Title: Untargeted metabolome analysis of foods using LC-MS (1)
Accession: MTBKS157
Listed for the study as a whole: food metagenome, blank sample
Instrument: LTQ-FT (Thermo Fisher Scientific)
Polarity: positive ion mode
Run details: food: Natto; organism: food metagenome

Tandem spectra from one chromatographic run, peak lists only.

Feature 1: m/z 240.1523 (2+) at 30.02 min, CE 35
{253.0723, 100}, {227.1152, 97}, {199.1232, 23}, {235.1812, 20}, {366.2429, 16}

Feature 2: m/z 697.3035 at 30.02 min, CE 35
{679.3041, 100}, {578.2524, 88}, {465.2525, 60}, {550.2404, 35}, {560.2736, 26}, {447.1970, 25}, {336.1533, 22}, {532.1954, 21}, {449.1431, 20}, {584.3066, 19}, {533.3214, 19}, {661.4285, 17}, {403.2914, 15}, {635.3840, 14}, {566.3170, 14}, {514.2534, 12}, {421.3657, 12}, {293.1298, 11}, {397.3219, 10}, {419.1750, 9}, {515.2228, 9}, {431.1708, 9}, {542.3194, 8}, {468.2064, 7}, {318.1028, 7}, {402.1938, 7}, {291.1137, 6}, {548.4305, 6}

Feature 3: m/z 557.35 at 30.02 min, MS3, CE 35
{452.3425, 100}, {460.2357, 95}, {539.3386, 63}, {345.2045, 47}, {470.2998, 32}, {323.2349, 21}, {355.2793, 18}, {328.2311, 18}, {226.1661, 16}, {424.3236, 15}, {305.3303, 13}, {540.4008, 10}, {241.1123, 9}, {240.1373, 8}, {258.1234, 8}, {442.2402, 7}, {443.3255, 6}, {327.2167, 6}, {363.2482, 5}, {453.3419, 4}, {346.2610, 4}, {461.2964, 4}, {471.2628, 3}, {212.0714, 3}, {495.3775, 3}, {213.1493, 2}, {373.2980, 2}

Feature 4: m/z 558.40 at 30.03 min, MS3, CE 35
{453.2881, 100}, {461.2915, 91}, {540.3637, 63}, {471.3638, 27}, {460.2700, 26}, {345.2413, 25}, {346.2651, 25}, {452.3909, 18}, {356.2266, 14}, {425.3234, 14}, {323.2008, 12}, {328.1601, 11}, {324.2742, 10}, {329.1877, 10}, {355.1840, 9}, {226.0602, 9}, {240.9728, 8}, {227.0266, 7}, {470.3470, 7}, {443.3284, 6}, {258.1339, 6}, {306.2411, 6}, {240.1009, 6}, {305.2122, 5}, {522.3710, 5}, {444.3148, 5}, {363.1938, 5}, {259.0837, 4}

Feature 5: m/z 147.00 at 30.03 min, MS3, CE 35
{129.9350, 100}, {101.0116, 3}

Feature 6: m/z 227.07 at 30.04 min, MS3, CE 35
{199.1477, 100}, {86.1912, 24}, {170.9551, 21}, {122.8892, 19}, {76.9163, 14}

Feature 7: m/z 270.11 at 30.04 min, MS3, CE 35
{173.0029, 100}, {195.0826, 11}, {125.9756, 6}

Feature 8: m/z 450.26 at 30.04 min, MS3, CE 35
{216.0291, 100}, {432.1559, 52}, {207.0642, 25}, {349.2650, 22}, {171.0458, 14}, {415.3330, 12}, {228.0165, 11}, {235.0136, 10}, {296.5323, 10}, {206.1057, 9}, {433.0513, 9}, {192.1620, 9}, {389.1812, 8}, {331.1209, 4}

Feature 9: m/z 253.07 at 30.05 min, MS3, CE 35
{235.1129, 100}

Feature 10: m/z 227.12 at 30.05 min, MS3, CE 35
{199.1039, 100}

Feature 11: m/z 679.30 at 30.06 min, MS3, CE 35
{635.4808, 100}, {661.4890, 61}, {618.4608, 33}, {578.3423, 30}, {566.1915, 25}, {532.2700, 22}, {489.2556, 18}, {449.4108, 16}, {403.2151, 14}, {465.1896, 13}, {421.2838, 11}, {560.1389, 10}, {542.2964, 10}, {520.2543, 9}, {308.1299, 9}, {550.4215, 9}, {443.1412, 8}, {617.4193, 8}, {520.9769, 8}, {374.4822, 7}, {277.0779, 6}, {533.1746, 6}, {335.8148, 6}, {293.1591, 6}, {376.1953, 5}, {221.0469, 4}, {513.9199, 4}, {394.3977, 4}

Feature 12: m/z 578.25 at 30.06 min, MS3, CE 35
{560.3001, 100}, {447.2430, 60}, {550.3905, 59}, {293.1234, 53}, {532.3147, 50}, {406.1910, 40}, {403.2096, 38}, {465.2380, 37}, {291.2589, 19}, {308.1672, 19}, {181.2549, 19}, {542.1342, 19}, {397.0933, 16}, {290.1909, 16}, {449.2646, 15}, {514.0958, 14}, {421.4964, 11}, {336.1375, 10}, {429.2042, 9}, {265.1340, 8}, {242.7379, 7}, {318.0831, 6}, {358.0835, 6}, {415.1592, 5}, {463.0614, 4}, {202.1989, 4}, {350.1825, 4}, {325.7291, 4}

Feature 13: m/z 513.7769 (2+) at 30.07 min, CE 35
{686.3789, 100}, {814.5049, 81}, {687.3939, 12}, {212.9774, 11}, {815.4888, 10}, {329.3098, 10}, {504.5793, 7}, {880.4441, 7}, {341.3239, 4}, {638.2868, 4}, {185.1774, 4}, {751.5002, 2}, {796.4636, 2}, {407.8250, 2}, {496.3895, 2}, {668.4484, 2}

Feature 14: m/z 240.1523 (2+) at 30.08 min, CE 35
{253.1018, 100}, {227.0469, 99}, {199.1507, 25}, {235.1371, 22}, {366.2315, 12}

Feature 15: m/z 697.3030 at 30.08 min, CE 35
{679.3215, 100}, {578.3380, 93}, {465.1696, 63}, {550.3284, 40}, {447.1672, 32}, {584.3122, 29}, {661.3243, 28}, {336.1993, 23}, {560.2346, 23}, {532.1544, 23}, {421.2174, 22}, {533.2762, 20}, {449.2289, 19}, {635.2777, 18}, {566.3754, 16}, {514.2437, 13}, {403.1772, 13}, {293.1613, 12}, {678.5760, 12}, {542.2082, 9}, {419.0314, 9}, {397.2931, 8}, {402.1262, 8}, {548.2620, 8}, {596.3393, 7}, {406.3318, 7}, {318.1689, 6}, {515.1877, 6}

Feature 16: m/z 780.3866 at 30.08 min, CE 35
{437.2477, 100}, {762.4632, 30}, {675.4086, 8}, {419.3155, 7}, {744.3881, 7}, {536.3621, 3}, {243.1280, 3}, {637.4593, 2}, {761.7297, 2}, {225.1169, 2}, {720.8448, 2}

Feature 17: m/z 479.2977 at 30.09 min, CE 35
{253.1680, 100}, {235.1918, 49}, {461.3626, 6}, {156.0147, 3}, {452.0043, 2}

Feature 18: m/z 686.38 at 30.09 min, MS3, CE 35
{411.2430, 100}, {540.3985, 69}, {589.4184, 52}, {669.4064, 39}, {668.3560, 22}, {558.4083, 16}, {512.4045, 11}, {296.2339, 11}, {314.1501, 10}, {443.3008, 7}, {670.5143, 5}, {572.3283, 5}, {458.4067, 4}, {642.2453, 4}, {522.4402, 4}, {234.2340, 3}, {453.3465, 3}, {397.3445, 3}, {425.1767, 3}, {278.3120, 3}, {393.3924, 2}, {492.4114, 2}, {651.4002, 2}, {461.3157, 2}, {406.8452, 2}

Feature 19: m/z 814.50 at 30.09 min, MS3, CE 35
{686.4166, 100}, {589.3388, 81}, {796.4743, 77}, {539.3630, 46}, {797.5474, 42}, {668.4003, 39}, {411.1975, 12}, {443.2658, 10}, {779.4839, 10}, {521.5212, 8}, {540.4070, 8}, {305.2767, 8}, {778.5145, 7}, {669.4482, 7}, {752.3661, 7}, {650.4485, 6}, {494.5042, 6}, {572.3419, 5}, {424.6814, 5}, {461.1138, 4}, {605.2394, 4}, {404.2319, 3}, {606.3459, 3}, {314.1691, 3}, {389.3453, 3}, {503.0775, 3}, {310.3582, 2}, {476.7355, 2}

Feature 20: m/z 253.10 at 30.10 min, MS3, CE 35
{235.2054, 100}, {156.0665, 3}

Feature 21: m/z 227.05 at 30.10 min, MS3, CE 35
{199.1053, 100}

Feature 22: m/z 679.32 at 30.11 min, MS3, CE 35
{661.1478, 100}, {635.2903, 85}, {618.4682, 61}, {578.2999, 54}, {489.3115, 48}, {560.0311, 37}, {336.1217, 28}, {566.3151, 21}, {402.0403, 21}, {359.3091, 17}, {625.3240, 17}, {397.3764, 17}, {514.1404, 15}, {449.3205, 15}, {239.8638, 14}, {211.8992, 13}, {290.2542, 12}, {406.1666, 12}, {332.0421, 11}, {533.0300, 11}, {532.3132, 11}, {464.7955, 11}, {475.2139, 10}, {590.6205, 10}, {640.8002, 9}, {634.6360, 9}, {421.0046, 9}, {542.3881, 9}

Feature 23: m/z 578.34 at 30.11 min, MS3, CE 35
{560.3018, 100}, {465.1209, 86}, {447.1885, 59}, {550.2623, 56}, {532.1513, 49}, {293.1837, 39}, {290.3555, 31}, {406.0167, 25}, {397.0806, 22}, {542.2952, 22}, {402.1589, 22}, {336.0315, 20}, {421.3898, 19}, {424.3407, 12}, {318.0270, 11}, {514.2431, 11}, {276.0231, 10}, {265.0744, 10}, {403.1769, 10}, {449.2441, 9}, {361.5754, 9}, {173.6039, 9}, {418.8998, 9}, {533.4042, 8}, {308.3864, 7}, {567.4032, 6}, {369.1395, 5}, {343.1984, 5}

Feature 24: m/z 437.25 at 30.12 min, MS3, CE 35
{243.1281, 100}, {419.2850, 82}, {225.0713, 81}, {332.2431, 33}, {350.2153, 12}, {340.2164, 11}, {137.8136, 4}, {321.9736, 3}, {314.2737, 2}, {401.3466, 2}

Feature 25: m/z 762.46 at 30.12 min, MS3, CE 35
{744.4073, 100}, {419.3014, 52}, {437.3479, 52}, {657.3333, 14}, {734.3110, 9}, {726.5236, 8}, {639.2142, 5}, {718.3143, 5}, {675.2615, 3}, {225.2716, 2}, {350.4542, 2}, {732.5670, 2}, {373.4081, 2}, {520.2758, 2}

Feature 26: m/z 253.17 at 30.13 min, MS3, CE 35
{235.1117, 100}, {156.0889, 4}

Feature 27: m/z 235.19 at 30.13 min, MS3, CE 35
{166.0666, 100}, {207.1106, 64}, {162.0899, 59}, {109.9955, 41}, {189.9991, 14}, {217.1330, 14}, {137.9272, 8}, {191.1157, 6}, {137.0665, 4}, {218.1292, 4}, {115.0962, 2}, {171.2706, 2}

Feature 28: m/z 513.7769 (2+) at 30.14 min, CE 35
{686.3904, 100}, {814.4484, 72}, {687.4981, 10}, {880.5527, 9}, {815.5604, 8}, {213.0062, 7}, {329.2091, 5}, {341.2563, 5}, {504.8829, 5}, {185.1227, 4}, {407.6746, 3}

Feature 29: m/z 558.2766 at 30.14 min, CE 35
{374.1531, 100}, {227.1168, 4}, {540.3620, 3}, {411.2775, 3}

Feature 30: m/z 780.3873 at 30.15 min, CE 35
{437.3508, 100}, {762.3829, 39}, {675.3917, 8}, {744.4092, 8}, {419.2919, 7}, {536.4292, 3}, {243.1772, 3}, {332.2661, 3}, {225.0747, 3}, {637.4390, 2}, {712.1182, 2}

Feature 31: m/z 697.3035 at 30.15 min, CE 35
{578.2919, 100}, {679.3459, 84}, {465.1666, 56}, {550.2557, 48}, {532.2237, 26}, {447.1694, 26}, {336.1798, 25}, {584.2519, 24}, {560.3306, 21}, {449.1794, 20}, {421.1813, 18}, {635.4094, 18}, {566.3228, 17}, {661.2217, 16}, {403.2710, 15}, {533.3163, 15}, {514.2728, 14}, {419.2535, 14}, {292.9941, 12}, {678.7406, 11}, {397.2272, 10}, {542.3321, 10}, {548.1716, 9}, {515.2668, 8}, {308.1169, 8}, {291.1805, 7}, {618.4347, 7}, {406.3646, 6}

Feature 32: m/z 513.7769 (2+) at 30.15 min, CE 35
{686.3976, 100}, {814.4568, 62}, {687.3853, 29}, {815.4651, 26}, {880.5086, 9}, {212.9817, 8}, {341.3141, 6}, {185.0453, 3}, {505.4164, 3}, {504.7430, 3}, {407.9754, 2}, {881.5599, 2}

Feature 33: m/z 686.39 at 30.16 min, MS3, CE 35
{411.3459, 100}, {540.2814, 85}, {669.3792, 58}, {589.3995, 53}, {668.4277, 33}, {558.3701, 27}, {443.3085, 15}, {512.4999, 10}, {314.2045, 10}, {642.4427, 8}, {641.2756, 8}, {571.3192, 5}, {296.3136, 5}, {494.3345, 4}, {522.2232, 4}, {392.9716, 4}, {633.3737, 4}, {588.6121, 3}, {572.3417, 3}, {312.1668, 3}, {504.2209, 3}, {442.5504, 3}, {553.1123, 3}, {407.2605, 3}, {425.3934, 3}, {396.9686, 2}, {391.3348, 2}, {412.5066, 2}

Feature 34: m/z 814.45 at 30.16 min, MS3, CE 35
{686.4192, 100}, {589.3793, 87}, {796.4698, 57}, {539.4695, 37}, {668.4675, 28}, {797.4776, 28}, {411.3264, 13}, {443.1464, 11}, {571.2787, 9}, {778.5007, 9}, {296.2748, 7}, {521.3068, 6}, {540.5861, 6}, {424.2805, 5}, {650.3031, 5}, {753.4902, 5}, {651.3123, 4}, {406.8481, 3}, {510.3515, 3}, {770.6432, 3}, {494.2524, 3}, {391.2545, 3}, {752.5013, 3}, {450.1034, 3}, {687.0850, 2}, {606.3616, 2}, {525.6436, 2}, {393.1787, 2}

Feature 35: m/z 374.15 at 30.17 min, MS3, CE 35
{227.0345, 100}, {199.0479, 20}, {356.1555, 19}, {277.1190, 10}, {259.1497, 10}

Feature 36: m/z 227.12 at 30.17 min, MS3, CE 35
{199.1122, 100}, {70.0099, 5}, {98.1107, 3}, {188.5037, 3}

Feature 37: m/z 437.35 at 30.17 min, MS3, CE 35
{419.3497, 100}, {243.0648, 95}, {225.0888, 91}, {332.2567, 28}, {340.2463, 25}, {350.2192, 22}, {322.2193, 5}, {195.1884, 4}, {137.9441, 4}, {179.1435, 3}, {314.2273, 2}

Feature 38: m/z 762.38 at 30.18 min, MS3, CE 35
{744.3941, 100}, {437.3005, 78}, {419.2189, 72}, {225.2781, 14}, {639.1209, 7}, {253.2677, 6}, {681.5517, 6}, {726.2465, 6}, {726.8929, 6}, {734.6215, 5}, {515.5354, 4}, {401.4157, 4}, {235.2943, 4}, {340.1996, 4}, {243.1892, 3}, {441.7408, 2}, {718.5226, 2}, {657.5991, 2}, {297.9806, 2}, {632.3002, 2}

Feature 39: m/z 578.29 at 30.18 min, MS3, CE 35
{560.2372, 100}, {550.2945, 55}, {447.1265, 43}, {406.2224, 37}, {532.2341, 33}, {336.1848, 31}, {465.1397, 31}, {514.3342, 23}, {542.2383, 21}, {293.0613, 20}, {397.1928, 20}, {318.0986, 16}, {419.1571, 15}, {431.1574, 8}, {503.5486, 7}, {290.3217, 7}, {463.0338, 7}, {291.2521, 7}, {384.3148, 7}, {221.0625, 6}, {346.4360, 6}, {403.2388, 5}, {449.4276, 5}, {404.3348, 4}, {475.1235, 4}, {354.1877, 4}, {448.7536, 4}, {515.2255, 4}

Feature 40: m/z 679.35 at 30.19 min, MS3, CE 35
{635.3730, 100}, {661.3267, 83}, {618.4324, 48}, {578.2321, 40}, {465.2275, 35}, {560.4381, 30}, {489.2592, 23}, {566.1439, 20}, {403.1684, 19}, {542.2741, 17}, {447.2571, 17}, {550.3687, 15}, {617.3953, 14}, {421.1257, 12}, {336.1611, 11}, {548.3616, 11}, {449.2820, 11}, {419.1488, 9}, {531.4650, 8}, {422.0591, 8}, {431.1129, 7}, {532.4738, 7}, {514.1069, 7}, {396.9100, 6}, {293.3904, 6}, {373.2801, 6}, {343.0782, 5}, {662.3523, 5}

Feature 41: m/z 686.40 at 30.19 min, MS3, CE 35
{411.2050, 100}, {540.3270, 79}, {589.4347, 52}, {669.4443, 43}, {668.3945, 41}, {558.2674, 19}, {314.1654, 13}, {512.2880, 12}, {443.2455, 10}, {651.3166, 9}, {641.5483, 6}, {412.1709, 6}, {522.3911, 6}, {541.4269, 6}, {425.0643, 5}, {427.3017, 5}, {367.2822, 4}, {670.4264, 4}, {572.4262, 4}, {640.8188, 4}, {407.1570, 4}, {590.4156, 3}, {571.3535, 3}, {393.2071, 3}, {276.3549, 3}, {339.1186, 3}, {296.1787, 2}, {493.8770, 2}

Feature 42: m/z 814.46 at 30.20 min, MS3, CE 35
{686.3943, 100}, {796.4526, 65}, {589.2984, 41}, {797.3550, 40}, {668.4887, 37}, {539.4179, 32}, {411.2504, 14}, {521.3663, 11}, {650.3028, 10}, {443.1368, 8}, {571.3712, 6}, {305.3936, 6}, {314.2817, 5}, {540.2312, 4}, {770.2995, 4}, {651.3385, 4}, {779.5181, 4}, {494.4515, 3}, {522.4373, 3}, {367.2648, 3}, {623.2830, 2}, {424.2855, 2}

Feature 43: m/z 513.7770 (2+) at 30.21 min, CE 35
{686.3964, 100}, {814.4804, 74}, {687.4911, 16}, {815.4976, 9}, {213.1352, 8}, {880.6409, 8}, {329.2816, 7}, {504.9803, 5}, {341.2749, 4}, {185.1059, 3}, {927.6699, 2}, {668.4255, 2}, {751.3438, 2}

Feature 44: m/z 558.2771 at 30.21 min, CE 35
{374.1932, 100}, {227.1125, 3}, {411.2783, 3}, {540.3915, 3}, {539.3653, 2}

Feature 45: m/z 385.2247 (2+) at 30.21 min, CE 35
{557.3410, 100}, {213.0131, 20}, {376.2564, 11}, {185.0393, 9}, {526.9708, 6}, {539.3640, 4}, {558.4606, 4}, {664.3679, 4}, {670.4907, 3}, {429.3867, 3}, {535.4247, 2}

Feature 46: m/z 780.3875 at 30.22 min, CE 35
{437.2215, 100}, {762.4203, 29}, {744.3384, 10}, {675.3428, 7}, {419.2781, 4}, {243.1586, 4}, {536.2744, 3}, {761.7833, 2}, {225.1586, 2}

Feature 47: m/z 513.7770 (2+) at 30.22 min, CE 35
{686.3636, 100}, {814.4404, 68}, {687.3974, 24}, {815.4827, 20}, {212.9841, 11}, {505.0096, 7}, {341.2003, 6}, {880.4578, 6}, {329.3011, 4}, {881.5140, 4}, {407.7054, 4}, {185.0008, 3}, {751.5027, 3}

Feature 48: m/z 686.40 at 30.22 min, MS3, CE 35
{540.3786, 100}, {411.2264, 96}, {589.3309, 48}, {669.4351, 46}, {668.3977, 30}, {558.3888, 20}, {314.2921, 18}, {296.1104, 13}, {512.3601, 12}, {641.3397, 11}, {443.2126, 8}, {557.7571, 6}, {571.4046, 6}, {492.2921, 5}, {522.3895, 4}, {367.0493, 3}, {642.4452, 3}, {590.1803, 3}, {397.1893, 3}, {245.0030, 3}, {504.3777, 3}, {345.8679, 2}, {373.0828, 2}, {258.0721, 2}

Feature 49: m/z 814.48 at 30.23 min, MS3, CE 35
{686.4531, 100}, {589.2870, 56}, {796.4488, 53}, {797.5175, 35}, {539.3839, 33}, {411.1898, 22}, {668.5076, 20}, {650.6201, 8}, {305.0633, 7}, {571.2643, 7}, {540.3312, 6}, {443.3106, 5}, {476.4247, 4}, {391.2276, 4}, {521.4382, 4}, {752.4830, 4}, {779.5385, 3}, {393.7109, 2}, {669.5854, 2}, {373.1682, 2}, {646.5586, 2}, {778.5234, 2}, {495.2351, 2}

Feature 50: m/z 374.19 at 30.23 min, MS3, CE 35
{227.0327, 100}, {199.0583, 22}, {356.2471, 13}, {259.1630, 13}, {277.2010, 12}

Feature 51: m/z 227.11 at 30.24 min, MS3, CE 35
{199.0280, 100}, {69.9119, 6}, {164.9758, 3}
